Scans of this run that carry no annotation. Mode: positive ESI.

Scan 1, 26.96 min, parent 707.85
mass_to_charge = np.array([707.61,698.40,587.53,699.09,588.60,689.85,677.44,675.61,668.85,479.43,681.90,638.90,633.54,455.21,625.53,287.45,626.47,663.92,603.68,465.51,627.46,649.69,480.69,661.70,678.25,570.37,647.53,578.33])
intensity = np.array([1000,204,137,136,96,76,63,49,47,40,31,31,28,26,25,25,21,20,20,18,17,17,14,14,14,13,13,13])

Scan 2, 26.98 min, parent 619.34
mass_to_charge = np.array([619.54,499.43,500.56,539.45,601.62,309.30,559.38,534.56,265.16,343.40,550.96,531.61,283.26,455.48,533.30,600.48,437.49,411.28,493.18,515.46,313.48,467.62])
intensity = np.array([1000,518,227,55,33,29,21,20,20,17,17,16,16,15,15,14,13,12,11,11,11,11])

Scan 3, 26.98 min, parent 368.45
mass_to_charge = np.array([368.47,337.25,301.46,353.34,351.26,311.18,341.31,336.28,322.54,300.28,249.27,211.05,327.09,112.11,232.88,225.29,216.84,344.98,255.32,240.91,294.13,308.30,338.48,268.48,309.30,332.48,144.89,350.41])
intensity = np.array([1000,763,133,123,105,97,94,86,82,80,61,61,53,47,47,46,44,44,42,38,37,36,33,32,29,29,27,27])

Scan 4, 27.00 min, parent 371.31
mass_to_charge = np.array([268.25,355.20,339.31,353.45,338.32,335.24,329.32,356.15,132.95,352.45,267.12,227.29,357.34,269.26,354.59,243.37,303.28,325.52,310.76,259.19,309.99,234.41,282.45,161.00,111.14,340.38,371.08,324.80])
intensity = np.array([1000,701,528,176,148,147,66,65,57,57,54,54,51,49,49,43,43,43,39,38,34,33,31,28,28,28,28,27])

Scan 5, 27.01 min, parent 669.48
mass_to_charge = np.array([601.02,311.46,283.35,637.67,651.43,465.17,532.90,636.62,609.41,310.84,583.51,486.57,611.29,284.34,625.52,575.12,639.18,616.69,595.44,294.94,586.70,558.41,481.92,497.42,398.55,585.05,373.05,450.66])
intensity = np.array([1000,746,432,319,279,278,264,247,224,194,172,165,159,147,132,122,119,118,113,110,107,103,102,95,94,84,82,80])

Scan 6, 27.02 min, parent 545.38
mass_to_charge = np.array([485.28,527.39,513.36,486.48,477.12,409.06,545.54,284.73,317.33,525.40,503.37,415.36,403.21,483.47,313.33,459.36,443.32,315.01,259.82,535.86,359.28,457.46,481.39,376.19,504.36,487.71,446.50,361.39])
intensity = np.array([1000,622,573,381,359,346,257,255,216,187,181,155,150,149,140,139,134,133,127,122,112,110,110,107,105,102,95,95])

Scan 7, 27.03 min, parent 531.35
mass_to_charge = np.array([531.48,411.44,462.85,414.50,395.22,499.60,513.53,445.76,473.47,413.44,349.28,278.18,469.65,498.63,487.69,412.49,418.31,485.43,471.37,192.98,417.25,512.31,451.45,429.42,427.20,447.47,430.13,387.29])
intensity = np.array([1000,132,127,69,59,58,53,46,46,43,37,37,32,29,28,28,25,24,24,24,23,22,20,19,18,17,16,16])

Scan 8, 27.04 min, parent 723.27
mass_to_charge = np.array([691.43,655.12,693.44,587.38,665.91,706.28,397.27,705.45,633.59,636.40,680.65,723.65,707.50,667.36,399.24,690.43,415.52,497.36,632.23,519.28,637.32,254.17,664.45,601.84,687.12,585.73,635.22,573.61])
intensity = np.array([1000,700,622,590,550,521,393,386,344,277,270,232,229,216,195,192,189,169,162,158,155,145,143,130,124,123,123,120])

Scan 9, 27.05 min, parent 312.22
mass_to_charge = np.array([142.93,293.36,294.20,312.45,161.05,280.27,224.08,252.98,255.10,279.10,283.18,161.95,187.12,176.02,294.88,251.05,254.03,123.01,267.14,252.33,281.21,177.04,137.90,143.94,227.14,237.80,243.86,188.22])
intensity = np.array([1000,1000,590,429,386,315,303,292,289,281,239,206,184,183,174,169,167,163,152,136,131,126,124,123,120,110,109,97])

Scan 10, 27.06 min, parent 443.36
mass_to_charge = np.array([443.49,309.40,308.46,375.36,410.28,411.27,425.42,310.45,424.60,397.49,223.33,385.41,381.78,369.16,434.18,427.40,261.22,331.01,325.05,383.38,399.23,283.22,363.35,351.51,435.61,323.34,329.15,290.82])
intensity = np.array([1000,345,110,107,80,80,68,52,50,31,29,28,28,27,27,27,26,26,23,23,22,21,19,18,17,17,16,15])

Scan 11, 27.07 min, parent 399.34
mass_to_charge = np.array([296.30,399.42,367.41,331.10,366.80,381.48,329.22,325.17,380.33,189.05,262.59,356.30,255.18,311.15,315.06,339.29,298.87])
intensity = np.array([1000,169,156,119,92,78,58,56,52,50,42,39,34,33,25,22,20])

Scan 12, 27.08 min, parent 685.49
mass_to_charge = np.array([625.52,666.80,685.59,667.66,653.11,549.02,616.84,648.96,516.82,677.26,481.15,676.63,655.04,626.45,585.40,631.85,283.34,627.51,326.07,439.41,373.35,378.15,282.63,653.89,495.51,638.64,317.46,300.65])
intensity = np.array([1000,786,495,338,282,225,185,131,93,89,87,84,75,72,69,64,64,55,54,54,51,47,41,40,40,39,39,38])

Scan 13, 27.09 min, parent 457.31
mass_to_charge = np.array([425.30,313.12,301.20,288.15,424.18,188.91,345.17,389.17,330.15,426.32,315.08,329.14,302.27,369.14,457.64,439.28,438.40])
intensity = np.array([1000,343,319,75,52,51,41,39,39,38,36,31,27,25,25,24,23])

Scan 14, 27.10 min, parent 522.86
mass_to_charge = np.array([522.59,298.37,455.06,270.41,504.47,454.28,299.49,491.54,490.06,506.41,505.37,463.36,465.63,271.38,387.18,406.38,296.70,490.77,476.56,464.42,268.40,295.17,391.53,487.06,377.59,419.57,513.35,477.57])
intensity = np.array([1000,944,612,293,184,160,156,150,142,125,114,109,109,98,95,83,74,72,70,63,59,55,52,51,49,44,44,44])

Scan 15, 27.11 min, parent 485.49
mass_to_charge = np.array([453.33,329.19,452.34,344.25,345.36,467.48,466.61,330.36,417.14,427.33,485.44,359.32,475.87,369.57,394.28,221.34,198.29,418.26,410.10,397.47,358.27,383.43,170.93,197.07,385.21,425.48,312.25,441.93])
intensity = np.array([1000,878,540,352,298,297,281,276,255,235,231,216,174,152,141,125,119,115,112,111,103,97,94,75,74,70,68,68])

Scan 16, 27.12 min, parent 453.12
mass_to_charge = np.array([421.49,435.22,385.31,417.42,267.20,379.57,420.41,323.30,407.12,395.38,317.19,396.41,349.42,254.29,225.21,292.13,391.25,371.38,409.74,326.50,336.79,305.34,257.09])
intensity = np.array([1000,327,110,75,63,59,54,44,40,34,32,29,28,28,28,27,27,26,26,22,22,21,21])

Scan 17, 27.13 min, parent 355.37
mass_to_charge = np.array([267.11,323.21,285.05,337.46,218.87,355.53,269.10,287.21,339.13,275.31,254.30,268.14,307.45,263.19,338.09,200.96,311.24,211.29,297.20,182.87,291.31,319.40,327.30,305.23,324.40,301.22,243.41,295.28])
intensity = np.array([1000,563,306,212,143,133,116,104,103,90,88,85,82,78,57,53,48,40,38,38,37,36,33,32,31,30,29,29])

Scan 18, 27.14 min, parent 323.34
mass_to_charge = np.array([291.28,305.35,265.16,263.25,262.54,309.04,287.21,235.10,254.23,278.38,219.89,123.05,255.14,217.23,277.32,240.13,169.28,268.22,260.15,170.21,253.18,171.18,221.06,215.11,207.90,189.13,199.10,175.08])
intensity = np.array([1000,272,209,194,189,147,126,125,106,80,72,69,56,55,54,48,48,42,42,38,37,37,36,34,33,32,32,31])

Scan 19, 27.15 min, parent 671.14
mass_to_charge = np.array([671.47,371.24,502.59,603.12,610.52,653.72,602.26,638.49,611.71,652.32,383.36,639.45,613.53,564.69,329.37,656.28,494.49,636.51,579.48,595.25,565.78,239.14,614.26,503.46,553.20,311.38,661.75,247.42])
intensity = np.array([1000,587,280,229,207,206,195,192,164,162,143,140,104,100,92,82,81,73,67,58,57,53,51,47,47,47,44,44])

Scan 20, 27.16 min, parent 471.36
mass_to_charge = np.array([330.21,329.18,438.38,439.38,452.55,453.51,405.04,471.58,331.22,219.02,387.33,425.39,413.17,403.05,411.54,343.28,315.26,383.12,237.17,170.92,182.10,317.15,345.43,181.09,462.55,285.16,134.87,339.30])
intensity = np.array([1000,649,298,252,229,198,193,187,156,137,123,104,98,91,78,74,73,71,69,66,65,60,58,57,57,55,54,53])

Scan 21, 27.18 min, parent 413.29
mass_to_charge = np.array([301.16,381.28,395.31,380.34,329.26,311.21,170.92,188.87,345.31,394.44,273.11,397.70,339.39,355.38,413.38,353.11,225.39,325.24,344.41,330.29,302.38,134.95,383.41,367.15,323.39,376.63,227.30,269.13])
intensity = np.array([1000,434,147,143,128,115,107,105,83,72,69,59,53,48,47,45,36,36,33,31,31,27,27,27,25,23,22,22])

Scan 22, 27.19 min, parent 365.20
mass_to_charge = np.array([203.07,185.08,347.30,307.32,262.33,305.07,333.39,332.60,346.43,291.36,277.22,297.10,213.26,319.34,335.36,329.38,306.12,225.10,288.02,275.11,289.32,269.56,195.28,243.02,348.11,281.25,276.15,126.01])
intensity = np.array([1000,473,326,325,263,228,171,169,120,111,88,74,61,58,50,49,45,44,43,42,41,41,39,39,38,34,32,32])

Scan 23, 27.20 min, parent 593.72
mass_to_charge = np.array([309.43,310.34,327.38,225.17,575.55,561.44])
intensity = np.array([1000,354,198,73,73,22])

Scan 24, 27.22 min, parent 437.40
mass_to_charge = np.array([437.40,369.15,301.11,405.46,377.17,379.38,296.26,396.07,419.39,293.43,323.27,393.22,347.35,311.33,362.37,348.84,317.47,391.57,404.38,307.37,233.13,401.39,205.97,269.09,209.04,370.00,351.16,335.22])
intensity = np.array([1000,859,335,292,125,102,83,70,68,66,58,51,50,47,45,45,44,42,41,40,35,33,32,29,28,27,27,27])

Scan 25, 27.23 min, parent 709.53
mass_to_charge = np.array([709.77,641.12,677.45,649.57,691.55,587.41,453.22,651.48,573.27,589.53,700.08,588.49,491.22,670.62,607.44,663.78,427.61,641.91,667.34,619.44,685.66,403.48,678.06,534.73,630.50,686.98,623.75,603.82])
intensity = np.array([1000,610,458,275,207,200,172,165,152,125,118,116,115,104,103,99,96,90,84,83,78,73,73,71,71,69,62,61])

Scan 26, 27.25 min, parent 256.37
mass_to_charge = np.array([87.89,102.00,116.09,256.24,130.04,144.00,172.14,186.18,200.24,224.12,85.06,158.09,214.20,134.96,121.06,81.03,149.03,94.98,100.14,82.82,98.87,219.32,156.17,106.99,239.38,122.11,142.14,123.09])
intensity = np.array([1000,790,365,200,182,180,176,168,158,143,131,112,102,100,65,64,63,53,51,49,49,48,41,40,40,39,39,35])

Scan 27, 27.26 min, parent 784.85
mass_to_charge = np.array([725.73,726.83,531.57,699.55,483.36,765.95,533.61,766.95,648.23,700.77,753.87,684.84,683.98,532.52,724.66,563.73,749.68,503.51,731.43,737.78,601.54,727.94,716.78,728.99,739.93,711.66,774.00,767.79])
intensity = np.array([1000,688,459,333,332,326,302,292,290,242,226,200,194,185,168,164,159,157,157,149,139,125,124,122,121,119,115,114])

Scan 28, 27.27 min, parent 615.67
mass_to_charge = np.array([531.58,178.96,363.19,532.57,615.56,583.50,546.91,279.18,364.38,194.99,597.20,263.08,598.16,180.01,281.07,479.10,176.91,309.87,193.01,255.32,198.77,572.35,606.23,415.83,286.22,499.51,373.52,330.21])
intensity = np.array([1000,847,704,333,323,226,199,198,172,168,161,124,105,93,90,78,65,53,49,48,46,45,42,42,41,41,41,39])

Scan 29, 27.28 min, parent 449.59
mass_to_charge = np.array([391.44,389.58,417.38,381.04,431.52,323.37,337.23,432.48,346.44,435.17,361.29,349.39,392.58,282.22,418.42,347.25,449.33,373.96,433.33,402.73,416.64,345.55,359.44,329.28,371.20,387.87,313.05,365.43])
intensity = np.array([1000,720,663,647,602,462,416,256,245,237,231,196,184,170,163,161,156,142,139,133,128,120,119,107,101,96,94,88])

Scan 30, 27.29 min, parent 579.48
mass_to_charge = np.array([561.61,547.48,518.64,267.10,443.28,510.82,560.85,396.34,326.58,467.58,273.08,548.96,546.46,492.15,494.54,399.47,552.04,543.72,408.51,570.18,221.27,382.20,301.07,323.35,520.52,371.26,294.75,377.22])
intensity = np.array([1000,585,509,488,417,410,378,364,321,302,256,210,202,197,182,180,177,174,174,174,172,171,170,166,165,162,158,152])

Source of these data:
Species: Actaea racemosa
Instrument: LTQ XL
Material: commercial supplement
Data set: Analysis of botanicals and botanical supplements by LC-MS/MS-based molecular networking: approaches for annotating plant metabolites and authentication
